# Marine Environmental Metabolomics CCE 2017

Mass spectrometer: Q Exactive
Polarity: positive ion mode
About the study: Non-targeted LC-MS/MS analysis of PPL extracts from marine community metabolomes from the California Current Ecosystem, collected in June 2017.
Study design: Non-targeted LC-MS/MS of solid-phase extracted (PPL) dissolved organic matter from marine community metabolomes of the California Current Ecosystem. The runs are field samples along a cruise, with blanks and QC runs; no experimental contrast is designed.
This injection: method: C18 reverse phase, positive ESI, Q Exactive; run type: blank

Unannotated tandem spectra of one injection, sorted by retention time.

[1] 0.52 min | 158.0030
strong | 97.0076,106.9919,125.0025
medium | 78.9972

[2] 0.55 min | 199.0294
strong | 106.9920,125.0027,158.0031,176.0136
medium | 97.0077
weak | 78.9973,175.9853,188.9731

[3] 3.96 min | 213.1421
strong | 145.0430,213.1421
medium | 129.0480,131.0274,179.1001,195.1314,197.1108
weak | 88.0759,95.0159,113.0166,147.0222,195.0948

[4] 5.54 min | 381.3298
strong | 145.0429,381.3300
medium | 129.0480,363.3197
weak | 113.0160,131.0275,158.0877,180.1199,347.2880,365.2986

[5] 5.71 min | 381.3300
strong | 381.3300
medium | 129.0479,145.0429,363.3192
weak | 113.0168,131.0271,347.2880,365.2996

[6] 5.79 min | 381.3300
strong | 381.3300
medium | 129.0480,145.0429,363.3193
weak | 113.0168,131.0271,147.0220,347.2886,365.2982

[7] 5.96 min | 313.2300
strong | 91.0543,313.2344
medium | 149.0236
weak | 81.0700,95.0856,113.0593,156.9240

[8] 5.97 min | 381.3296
strong | 381.3300
medium | 129.0480,145.0429,363.3214
weak | 113.0168,115.0224,131.0277,147.0221,161.0949,321.2026,347.2873,365.2995

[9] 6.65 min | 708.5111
strong | 383.1409,439.2041,495.2669,551.3293,607.3920,663.4563
medium | 327.0783,497.2725
weak | 384.1435,496.2695,609.4001

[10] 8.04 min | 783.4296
strong | 555.2211,783.4312
medium | 270.9852,273.1814,329.0281
weak | 288.9952

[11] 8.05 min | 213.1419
strong | 129.0479,145.0428,195.1313,213.1419
medium | 131.0272,179.1002,197.1105
weak | 95.0161,113.0166,147.0219

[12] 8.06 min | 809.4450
strong | 555.2236,581.2366,809.4450
medium | 158.9648,226.9521,270.9859,329.0279,583.4333
weak | 90.9768,140.0688,216.9228,261.1667,270.8901,299.1955,314.3153,353.7857,392.4431,392.6775,655.4917,658.0326,786.5327,799.8615

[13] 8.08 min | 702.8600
strong | 90.9767,158.9643,226.9519,362.9269
medium | 430.9153
weak | 294.9384
